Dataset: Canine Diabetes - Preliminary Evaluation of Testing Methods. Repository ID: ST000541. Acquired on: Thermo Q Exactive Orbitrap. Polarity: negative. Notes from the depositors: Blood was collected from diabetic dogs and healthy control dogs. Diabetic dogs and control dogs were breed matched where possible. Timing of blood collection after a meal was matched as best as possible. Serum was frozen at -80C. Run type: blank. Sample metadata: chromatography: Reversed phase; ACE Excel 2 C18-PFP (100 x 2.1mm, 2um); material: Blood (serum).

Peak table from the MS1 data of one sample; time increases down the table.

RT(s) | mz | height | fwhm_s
3 | 124.0153 | 1.7e5 | 1
3 | 148.0266 | 1.6e5 | 1
3 | 134.0473 | 2.3e5 | 1
3 | 90.0094 | 2.2e5 | 1
3 | 203.9373 | 2.2e5 | 1
3 | 167.9035 | 1.9e5 | 1
3 | 163.0626 | 1.9e5 | 1
3 | 94.0044 | 1.4e5 | 1
3 | 82.0405 | 1.3e5 | 1
3 | 187.0374 | 1.1e5 | 1
3 | 123.0565 | 8.9e4 | 1
3 | 96.0200 | 8.2e4 | 1
3 | 186.0783 | 7.4e4 | 1
3 | 197.0295 | 6.2e4 | 1
3 | 177.0780 | 4.9e4 | 1
4 | 828.5756 | 2.8e5 | 1
4 | 84.9507 | 2.6e5 | 1
4 | 149.9945 | 2.4e5 | 1
4 | 141.9346 | 2.2e5 | 1
4 | 384.9352 | 1.8e5 | 1
4 | 852.5760 | 1.4e5 | 1
4 | 162.9824 | 8.9e4 | 2
4 | 318.8726 | 6.7e4 | 1
4 | 175.9296 | 6.6e4 | 1
4 | 102.9329 | 6.0e4 | 1
4 | 138.8904 | 5.8e4 | 1
4 | 386.8608 | 5.3e4 | 1
4 | 168.9895 | 3.7e4 | 1
4 | 141.0669 | 3.2e4 | 1
4 | 109.9859 | 2.7e5 | 1
4 | 99.9255 | 2.6e5 | 1
4 | 135.9710 | 2.6e5 | 1
4 | 194.9241 | 2.4e5 | 1
4 | 260.9161 | 2.0e5 | 1
4 | 216.8534 | 1.9e5 | 1
4 | 148.9188 | 1.9e5 | 1
4 | 129.9758 | 1.8e5 | 1
4 | 328.9038 | 1.4e5 | 1
4 | 396.8912 | 1.0e5 | 1
4 | 452.9227 | 8.4e4 | 1
